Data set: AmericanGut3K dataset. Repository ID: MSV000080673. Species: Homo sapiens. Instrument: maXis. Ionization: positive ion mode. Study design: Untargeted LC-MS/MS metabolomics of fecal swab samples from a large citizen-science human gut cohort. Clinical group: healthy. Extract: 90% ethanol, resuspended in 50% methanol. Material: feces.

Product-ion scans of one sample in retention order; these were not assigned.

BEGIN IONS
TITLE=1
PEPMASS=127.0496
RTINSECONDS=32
127.051 100
84.958 12
110.022 11
84.081 5
109.038 5
102.969 3
120.981 3
END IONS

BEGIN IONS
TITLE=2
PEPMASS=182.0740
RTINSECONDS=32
136.077 100
165.055 59
123.044 22
119.049 9
158.974 8
159.968 7
141.958 7
147.043 7
97.967 6
124.046 6
113.964 5
END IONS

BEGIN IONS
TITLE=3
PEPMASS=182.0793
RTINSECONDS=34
136.077 100
182.081 54
165.055 52
123.044 33
147.045 24
141.958 16
119.048 13
159.970 11
120.056 5
165.079 4
112.038 3
118.919 3
113.924 3
159.029 3
166.056 3
END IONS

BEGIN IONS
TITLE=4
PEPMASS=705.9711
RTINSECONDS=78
644.010 100
705.981 58
602.021 15
645.020 13
518.011 11
685.976 10
640.401 8
609.156 8
188.976 7
289.939 6
391.881 6
618.547 6
426.243 6
539.997 6
274.932 5
582.013 5
597.261 5
700.601 5
414.956 5
645.471 5
497.987 5
643.908 5
405.346 5
411.909 5
429.926 5
167.997 4
371.955 4
END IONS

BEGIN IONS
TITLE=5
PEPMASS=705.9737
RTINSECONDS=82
644.012 100
645.022 18
602.022 17
518.001 11
602.324 10
582.031 9
374.955 9
284.030 8
345.047 7
84.959 7
525.753 6
554.194 6
186.961 6
375.016 6
501.994 6
602.779 6
412.975 6
553.965 5
634.742 5
691.676 5
496.711 5
274.939 5
541.240 5
561.991 5
575.878 4
687.136 4
420.721 4
END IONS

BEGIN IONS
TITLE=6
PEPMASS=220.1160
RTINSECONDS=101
220.118 100
184.097 27
90.054 25
202.106 20
194.940 19
214.955 13
207.001 10
84.952 9
173.007 9
217.962 8
208.106 8
177.017 6
END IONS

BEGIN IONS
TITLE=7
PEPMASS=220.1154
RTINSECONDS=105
220.117 100
90.057 32
202.105 26
184.098 24
130.999 12
216.944 9
85.066 7
124.073 6
134.951 6
142.091 6
88.084 5
191.066 5
209.061 4
185.091 4
END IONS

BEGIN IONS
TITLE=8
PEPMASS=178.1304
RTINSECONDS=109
119.050 100
91.052 41
124.987 31
130.995 23
132.003 19
116.071 19
119.027 19
165.993 19
128.949 17
150.017 16
117.932 15
149.013 13
152.955 13
143.994 11
END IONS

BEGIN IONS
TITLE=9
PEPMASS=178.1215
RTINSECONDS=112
178.122 100
119.050 42
128.948 7
91.055 6
145.932 6
121.066 5
END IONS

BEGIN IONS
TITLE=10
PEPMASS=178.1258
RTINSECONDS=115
178.122 100
119.046 20
167.030 8
154.940 8
143.970 7
97.937 6
130.996 5
140.994 4
END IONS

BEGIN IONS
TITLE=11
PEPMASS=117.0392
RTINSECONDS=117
94.042 100
75.028 50
END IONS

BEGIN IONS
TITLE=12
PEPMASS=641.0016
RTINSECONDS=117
640.996 100
602.027 83
84.045 74
475.987 74
247.932 65
115.036 59
543.175 57
603.018 57
532.674 52
617.989 52
396.938 50
550.758 50
194.897 48
179.014 43
186.961 43
373.962 43
481.907 43
371.075 41
479.980 41
271.932 39
331.214 39
288.095 37
END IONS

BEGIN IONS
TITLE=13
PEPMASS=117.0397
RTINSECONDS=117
117.066 100
117.036 42
END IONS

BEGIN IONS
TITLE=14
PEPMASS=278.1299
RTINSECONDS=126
259.116 100
239.011 15
134.946 12
233.063 12
236.940 11
131.084 10
167.043 9
217.093 8
235.126 8
149.904 8
261.115 8
136.076 7
260.743 7
79.050 7
254.948 6
END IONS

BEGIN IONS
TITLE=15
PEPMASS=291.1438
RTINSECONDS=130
291.141 100
289.078 15
275.138 9
245.063 8
272.104 8
189.959 7
196.983 6
124.112 6
228.102 6
END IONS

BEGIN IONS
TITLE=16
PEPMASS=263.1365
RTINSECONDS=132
261.131 100
263.135 30
END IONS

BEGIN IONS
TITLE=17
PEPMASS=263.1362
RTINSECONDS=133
261.131 100
263.136 34
END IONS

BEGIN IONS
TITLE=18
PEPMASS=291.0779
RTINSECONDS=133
289.088 100
291.080 66
133.017 10
160.991 7
193.885 7
221.964 6
221.071 6
247.091 5
231.092 5
233.077 5
250.132 4
189.046 4
247.903 4
151.027 4
167.084 4
169.037 4
158.970 4
176.987 4
203.153 4
210.120 4
225.068 4
249.018 4
207.055 3
212.112 3
84.998 3
155.991 3
203.053 3
115.004 3
END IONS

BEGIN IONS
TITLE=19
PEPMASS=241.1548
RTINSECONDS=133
89.059 100
133.084 71
134.089 50
90.062 39
178.117 30
241.156 18
91.073 10
196.124 9
152.100 8
135.093 8
85.067 5
179.114 4
104.099 4
177.111 4
115.957 3
134.025 3
151.099 3
165.086 3
END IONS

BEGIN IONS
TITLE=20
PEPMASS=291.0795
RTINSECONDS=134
289.091 100
291.083 39
221.072 8
231.086 6
217.014 4
163.031 3
159.035 3
222.017 3
133.014 3
END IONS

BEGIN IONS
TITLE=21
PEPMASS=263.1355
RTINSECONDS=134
261.130 100
263.133 27
END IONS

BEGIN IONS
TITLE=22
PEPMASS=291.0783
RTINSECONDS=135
289.087 100
247.085 7
288.831 6
155.045 4
177.045 4
215.255 4
233.046 4
244.171 4
226.107 4
221.067 4
281.918 4
251.057 4
188.102 4
224.930 4
138.052 3
218.972 3
245.136 3
249.076 3
275.060 3
289.149 3
289.177 3
END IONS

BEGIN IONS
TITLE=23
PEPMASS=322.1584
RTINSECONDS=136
303.144 100
304.145 17
305.140 9
277.098 7
187.082 6
109.101 5
235.892 5
303.732 5
177.128 4
257.097 4
297.026 4
258.036 4
305.176 4
86.059 3
261.041 3
294.984 3
251.082 3
273.123 3
281.038 3
320.122 3
164.075 3
265.123 3
END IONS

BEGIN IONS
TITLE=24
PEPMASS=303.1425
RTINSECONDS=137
303.140 100
137.060 9
171.040 8
140.104 7
209.077 6
150.056 6
251.152 6
266.104 6
233.040 5
260.899 5
264.961 5
266.160 5
273.951 5
301.209 5
204.959 5
173.133 5
184.958 4
END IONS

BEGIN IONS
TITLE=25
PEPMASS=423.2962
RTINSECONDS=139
223.145 100
224.144 15
407.148 11
225.150 7
153.990 7
131.068 6
387.006 6
224.118 6
196.077 5
301.846 5
191.030 4
260.103 4
390.173 4
210.959 4
294.136 4
319.232 4
247.138 4
354.183 4
221.047 3
271.780 3
END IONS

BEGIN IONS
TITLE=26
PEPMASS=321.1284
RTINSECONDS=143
319.136 100
321.133 23
261.129 9
END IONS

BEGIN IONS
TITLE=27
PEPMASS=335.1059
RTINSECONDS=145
333.115 100
335.108 42
275.110 16
233.069 4
265.092 4
251.076 4
145.016 4
END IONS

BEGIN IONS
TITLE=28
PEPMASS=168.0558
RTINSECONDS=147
168.053 100
139.052 27
84.959 11
126.042 10
125.987 9
148.058 8
115.007 6
149.967 6
151.028 6
102.969 5
120.084 5
143.999 5
127.012 3
END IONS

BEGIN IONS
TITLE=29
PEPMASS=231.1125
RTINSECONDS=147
158.095 100
231.111 100
188.073 38
214.081 35
159.103 25
131.068 13
168.076 11
159.951 11
215.043 11
143.079 10
197.121 9
141.056 8
189.070 8
172.930 8
187.122 8
213.104 7
144.074 7
196.074 7
158.061 6
167.069 5
163.030 5
END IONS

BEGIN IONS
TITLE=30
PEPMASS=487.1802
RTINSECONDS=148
393.209 100
487.180 37
394.209 28
423.222 16
233.069 14
162.056 13
409.167 11
358.110 10
485.356 10
280.051 9
380.007 9
189.048 8
422.119 8
109.066 8
351.031 8
165.005 8
399.950 7
311.050 7
89.059 7
355.053 7
282.986 6
406.232 6
158.099 6
189.160 6
207.029 6
285.114 6
347.079 6
484.295 6
335.135 6
356.190 6
95.050 6
408.937 6
299.857 5
302.113 5
407.189 5
460.182 5
END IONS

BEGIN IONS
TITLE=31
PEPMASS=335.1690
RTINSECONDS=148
335.169 100
303.141 42
333.119 15
304.145 8
272.036 7
151.095 7
129.972 6
215.080 6
168.024 5
287.967 5
193.005 5
318.151 5
280.064 4
185.079 4
319.288 4
179.083 4
END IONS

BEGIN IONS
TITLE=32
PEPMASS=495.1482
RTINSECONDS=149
495.148 100
375.201 20
493.161 6
265.107 5
142.940 4
305.141 3
322.843 3
221.079 3
313.079 3
183.953 3
381.032 3
448.004 3
287.073 2
415.186 2
158.098 2
169.122 2
278.004 2
347.165 2
465.529 2
124.996 2
314.055 2
366.977 2
190.077 2
168.047 2
295.079 2
294.962 2
393.221 2
83.049 2
238.038 2
342.053 2
493.208 2
195.059 2
199.886 2
260.956 2
366.172 2
397.195 2
END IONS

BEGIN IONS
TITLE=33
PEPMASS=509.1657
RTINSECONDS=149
509.169 100
507.149 11
495.211 9
239.087 7
489.191 7
345.194 6
465.278 6
489.113 6
131.060 6
257.900 6
278.074 5
306.109 5
346.008 5
287.148 5
346.081 5
90.062 5
484.139 5
276.082 5
142.060 5
237.097 5
447.129 5
382.126 5
417.033 5
487.166 5
139.953 4
187.082 4
490.184 4
85.026 4
229.126 4
342.125 4
97.101 4
179.115 4
195.059 4
243.121 4
357.886 4
363.965 4
END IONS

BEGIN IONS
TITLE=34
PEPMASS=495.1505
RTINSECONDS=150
495.150 100
375.199 17
493.171 10
479.214 7
341.094 6
415.129 6
109.063 6
265.098 6
393.946 5
167.004 5
395.220 5
125.058 5
160.080 5
415.193 5
345.129 5
379.126 5
481.223 5
245.104 4
406.064 4
142.937 4
405.091 4
480.226 4
418.117 4
185.053 4
314.091 4
387.123 4
459.328 4
253.099 3
380.228 3
471.975 3
479.129 3
133.020 3
293.066 3
398.119 3
492.202 3
239.084 3
END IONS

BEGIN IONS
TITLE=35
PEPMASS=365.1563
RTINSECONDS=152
365.157 100
363.162 45
319.136 2
189.043 2
END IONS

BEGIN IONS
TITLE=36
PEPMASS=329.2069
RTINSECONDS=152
133.086 100
89.060 94
327.202 85
177.112 43
283.174 9
134.089 7
239.149 6
221.138 6
178.116 5
90.063 5
329.206 4
195.122 3
END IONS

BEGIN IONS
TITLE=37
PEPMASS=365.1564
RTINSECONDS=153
363.162 100
365.158 23
305.157 11
END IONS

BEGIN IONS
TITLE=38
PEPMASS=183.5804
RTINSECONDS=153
161.064 100
145.016 35
163.027 25
139.051 24
148.056 22
162.066 21
97.969 12
163.062 9
141.958 9
181.042 9
82.043 7
95.089 6
89.060 4
108.037 4
174.071 4
127.052 4
164.068 3
164.109 3
119.083 3
126.957 3
135.052 3
159.971 3
END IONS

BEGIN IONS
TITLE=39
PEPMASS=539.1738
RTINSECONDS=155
539.172 100
419.228 13
439.247 7
537.221 6
526.272 5
243.123 5
395.976 4
421.228 4
93.072 4
361.100 4
346.234 3
460.314 3
375.217 3
485.170 3
487.047 3
133.083 3
320.391 3
391.189 3
477.134 3
314.006 3
420.230 3
518.147 3
417.991 2
459.219 2
523.214 2
536.251 2
296.158 2
384.963 2
439.064 2
516.147 2
273.072 2
325.115 2
435.207 2
438.128 2
499.064 2
524.229 2
END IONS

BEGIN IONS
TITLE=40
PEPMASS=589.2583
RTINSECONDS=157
589.261 100
481.256 17
483.192 13
207.060 12
349.190 12
437.239 12
243.123 11
587.226 11
543.261 11
484.210 10
412.254 10
482.324 10
537.971 10
564.110 10
140.950 9
558.024 9
365.149 9
270.160 9
493.128 9
281.000 8
325.031 8
337.213 8
493.275 8
502.221 8
224.988 8
529.225 8
536.046 8
383.143 8
455.177 8
272.156 7
419.218 7
262.136 7
299.992 7
301.129 7
486.072 7
487.044 7
END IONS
